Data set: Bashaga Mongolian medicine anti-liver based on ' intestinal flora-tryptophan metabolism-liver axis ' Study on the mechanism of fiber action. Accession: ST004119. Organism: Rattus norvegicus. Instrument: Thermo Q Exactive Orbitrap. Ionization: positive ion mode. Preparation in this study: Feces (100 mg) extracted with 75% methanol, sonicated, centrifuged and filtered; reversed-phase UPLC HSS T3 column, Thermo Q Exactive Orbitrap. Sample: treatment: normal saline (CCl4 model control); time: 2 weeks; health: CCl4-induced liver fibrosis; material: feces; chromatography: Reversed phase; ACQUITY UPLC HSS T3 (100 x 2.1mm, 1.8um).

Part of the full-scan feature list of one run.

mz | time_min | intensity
423.3621 | 12.30 | 2.0e6
277.9221 | 12.30 | 1.4e6
447.8773 | 12.30 | 8.0e5
330.2640 | 12.30 | 6.9e5
532.8552 | 12.30 | 5.5e5
462.4630 | 12.30 | 5.1e5
631.3585 | 12.30 | 4.2e5
301.1257 | 12.30 | 4.0e5
186.2219 | 12.30 | 3.5e5
248.1494 | 12.30 | 3.4e5
512.3799 | 12.30 | 3.1e5
597.4490 | 12.30 | 3.1e5
398.2414 | 12.30 | 3.1e5
559.5174 | 12.30 | 3.0e5
716.4412 | 12.30 | 2.5e5
486.4309 | 12.30 | 2.3e5
693.3296 | 12.30 | 2.2e5
205.9690 | 12.30 | 2.1e5
624.5191 | 12.30 | 1.9e5
261.1308 | 12.30 | 1.8e5
389.2146 | 12.30 | 1.0e5
599.4093 | 12.30 | 1.0e5
192.9446 | 12.34 | 1.4e6
401.3417 | 12.34 | 1.4e6
362.8996 | 12.34 | 1.4e6
130.1544 | 12.34 | 1.2e6
209.1537 | 12.34 | 9.9e5
302.2689 | 12.34 | 9.5e5
243.0025 | 12.34 | 8.9e5
274.2741 | 12.34 | 6.7e5
440.2280 | 12.34 | 5.7e5
114.0169 | 12.34 | 4.6e5
517.3711 | 12.34 | 3.9e5
617.2778 | 12.34 | 3.5e5
325.9372 | 12.34 | 3.3e5
657.4694 | 12.34 | 3.3e5
737.5019 | 12.34 | 3.0e5
200.2052 | 12.34 | 2.9e5
274.2376 | 12.34 | 2.8e5
288.2169 | 12.34 | 2.7e5
341.2299 | 12.34 | 2.3e5
728.4051 | 12.34 | 2.2e5
272.1185 | 12.34 | 2.1e5
132.1021 | 12.34 | 1.3e5
144.9792 | 12.34 | 1.2e5
629.4752 | 12.38 | 1.5e6
203.9712 | 12.38 | 1.3e6
589.4831 | 12.38 | 1.2e6
312.3263 | 12.38 | 8.2e5
411.3262 | 12.38 | 5.6e5
485.3596 | 12.38 | 5.0e5
142.9868 | 12.38 | 4.5e5
199.1806 | 12.38 | 4.4e5
244.9978 | 12.38 | 4.3e5
413.3416 | 12.38 | 4.2e5
445.8348 | 12.38 | 3.9e5
628.4630 | 12.38 | 3.4e5
140.9853 | 12.38 | 2.8e5
185.0077 | 12.38 | 2.6e5
646.4732 | 12.38 | 1.9e5
158.1541 | 12.38 | 1.2e5
354.1911 | 12.41 | 4.4e5
443.3520 | 12.41 | 4.1e5
211.0102 | 12.41 | 3.5e5
142.9913 | 12.41 | 3.2e5
382.2434 | 12.41 | 2.8e5
629.4180 | 12.41 | 2.5e5
100.9571 | 12.41 | 2.3e5
285.9114 | 12.41 | 1.1e5
132.0353 | 12.45 | 8.2e5
423.3254 | 12.45 | 6.0e5
584.4216 | 12.45 | 5.3e5
286.9064 | 12.45 | 3.7e5
622.5041 | 12.45 | 2.5e5
345.9096 | 12.45 | 2.2e5
765.5341 | 12.45 | 2.0e5
489.3558 | 12.45 | 1.9e5
639.4578 | 12.45 | 1.8e5
663.4535 | 12.48 | 1.3e6
685.4350 | 12.48 | 6.9e5
659.4856 | 12.48 | 6.1e5
862.6832 | 12.48 | 4.8e5
708.5115 | 12.48 | 4.7e5
792.6048 | 12.48 | 4.6e5
439.3187 | 12.48 | 4.0e5
530.8125 | 12.48 | 3.1e5
797.0791 | 12.48 | 2.6e5
200.2087 | 12.48 | 2.0e5
615.7894 | 12.48 | 1.8e5
392.3845 | 12.48 | 1.7e5
548.2767 | 12.48 | 1.6e5
326.9035 | 12.48 | 1.5e5
429.3732 | 12.52 | 1.2e6
461.3627 | 12.52 | 2.2e5
528.3177 | 12.52 | 1.4e5
284.9109 | 12.55 | 9.5e5
542.5146 | 12.55 | 2.0e5
112.0510 | 12.59 | 1.3e6
101.0351 | 12.59 | 3.6e5
140.0819 | 12.59 | 2.8e5
